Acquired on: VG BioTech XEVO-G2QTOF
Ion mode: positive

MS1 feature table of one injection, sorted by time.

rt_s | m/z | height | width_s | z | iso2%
300 | 280.641 | 7.4e2 | 1 | - | -
300 | 328.232 | 6.3e2 | 2 | - | -
300 | 467.235 | 6.2e2 | 2 | - | -
300 | 340.212 | 9.5e2 | 2 | 1 | -
300 | 309.221 | 8.6e2 | 2 | 1 | -
300 | 549.212 | 8.0e2 | 2 | 1 | -
300 | 125.097 | 1.0e3 | 5 | - | -
301 | 342.212 | 1.3e3 | 3 | 1 | -
301 | 551.229 | 7.4e2 | 1 | - | -
301 | 324.196 | 7.0e2 | 1 | - | -
301 | 517.310 | 6.8e2 | 2 | 1 | -
301 | 721.346 | 6.4e2 | 2 | - | -
301 | 143.108 | 6.2e2 | 3 | - | -
301 | 239.203 | 7.9e2 | 2 | - | -
301 | 455.278 | 1.1e3 | 3 | - | -
301 | 1407.660 | 1.0e3 | 1 | 1 | 18
301 | 517.319 | 1.0e3 | 3 | 1 | -
301 | 440.205 | 7.7e2 | 1 | - | -
301 | 735.319 | 9.7e2 | 2 | 1 | -
301 | 705.351 | 8.3e2 | 2 | - | -
301 | 724.362 | 8.4e2 | 2 | - | -
301 | 707.361 | 6.4e2 | 1 | 1 | -
301 | 421.274 | 1.9e3 | 2 | - | -
301 | 569.247 | 7.6e2 | 2 | - | -
301 | 583.216 | 6.8e2 | 1 | - | -
302 | 783.380 | 2.1e3 | 1 | - | -
302 | 455.273 | 1.1e3 | 1 | - | -
302 | 239.198 | 7.3e2 | 1 | - | -
302 | 765.370 | 6.7e2 | 3 | - | -
302 | 422.283 | 6.3e2 | 1 | - | -
302 | 439.285 | 2.2e3 | 3 | 1 | -
302 | 235.170 | 7.5e2 | 1 | - | -
302 | 231.051 | 7.8e2 | 1 | - | -
302 | 723.360 | 2.1e3 | 3 | - | -
302 | 823.451 | 1.0e3 | 2 | - | -
302 | 135.117 | 7.4e2 | 3 | - | -
302 | 253.194 | 6.6e2 | 1 | - | -
302 | 583.225 | 1.2e3 | 1 | - | -
302 | 455.264 | 1.1e3 | 1 | - | -
302 | 569.239 | 7.1e2 | 6 | - | -
302 | 377.319 | 1.1e3 | 2 | - | -
302 | 665.410 | 1.0e3 | 3 | - | -
302 | 607.288 | 7.8e2 | 1 | - | -
302 | 123.117 | 7.8e2 | 2 | - | -
302 | 380.338 | 7.3e2 | 2 | - | -
302 | 395.332 | 2.0e3 | 3 | - | -
302 | 783.388 | 1.5e3 | 1 | - | -
302 | 661.396 | 1.5e3 | 2 | - | -
302 | 823.468 | 6.7e2 | 2 | - | -
303 | 823.444 | 1.1e3 | 2 | 1 | 33
303 | 643.387 | 1.0e3 | 3 | 1 | 69
303 | 437.261 | 9.0e2 | 5 | - | -
303 | 314.258 | 6.4e2 | 2 | - | -
303 | 379.337 | 2.1e3 | 3 | - | -
303 | 255.212 | 2.0e3 | 4 | - | -
303 | 583.220 | 1.6e3 | 1 | - | -
303 | 295.242 | 8.9e2 | 3 | - | -
303 | 535.228 | 9.2e2 | 2 | - | -
303 | 231.051 | 8.0e2 | 1 | - | -
303 | 645.405 | 7.3e2 | 2 | - | -
303 | 557.383 | 1.2e3 | 3 | - | -
303 | 485.250 | 6.4e2 | 2 | - | -
303 | 590.277 | 9.9e2 | 3 | - | -
303 | 810.341 | 8.5e2 | 2 | - | -
303 | 295.247 | 8.2e2 | 2 | - | -
303 | 551.234 | 1.9e3 | 2 | 1 | 9
303 | 754.351 | 1.3e3 | 1 | - | -
303 | 643.376 | 7.0e2 | 1 | - | -
303 | 459.306 | 1.4e3 | 1 | - | -
303 | 735.320 | 7.0e2 | 1 | 1 | -
303 | 519.258 | 6.3e2 | 2 | - | -
303 | 592.293 | 1.8e3 | 2 | - | -
303 | 737.342 | 8.6e2 | 1 | - | -
303 | 609.291 | 6.8e2 | 3 | - | -
303 | 723.346 | 6.7e2 | 1 | - | -
304 | 435.254 | 9.3e2 | 3 | 1 | -
304 | 127.039 | 7.0e2 | 4 | - | -
304 | 377.321 | 7.9e2 | 0 | 1 | -
304 | 424.293 | 7.3e2 | 2 | - | -
304 | 608.289 | 2.2e3 | 3 | - | -
304 | 534.225 | 2.1e3 | 2 | - | -
304 | 551.226 | 1.5e3 | 1 | - | -
304 | 599.214 | 1.2e3 | 1 | - | -
304 | 459.311 | 2.2e3 | 4 | - | -
304 | 738.335 | 7.3e2 | 3 | - | -
304 | 381.137 | 8.1e2 | 2 | - | -
304 | 599.219 | 1.7e3 | 3 | - | -
304 | 442.304 | 8.4e2 | 4 | - | -
304 | 451.245 | 6.3e2 | 2 | - | -
304 | 469.258 | 8.6e2 | 2 | 1 | -
305 | 551.218 | 6.6e2 | 1 | - | -
305 | 567.233 | 2.3e3 | 8 | - | -
305 | 737.332 | 1.3e3 | 2 | - | -
305 | 551.235 | 9.7e2 | 1 | - | -
305 | 379.344 | 6.2e2 | 1 | - | -
305 | 255.210 | 8.3e2 | 2 | - | -
305 | 455.272 | 6.2e2 | 2 | - | -
305 | 423.293 | 1.7e3 | 1 | - | -
305 | 739.348 | 1.5e3 | 3 | - | -
306 | 549.218 | 9.5e2 | 5 | - | -
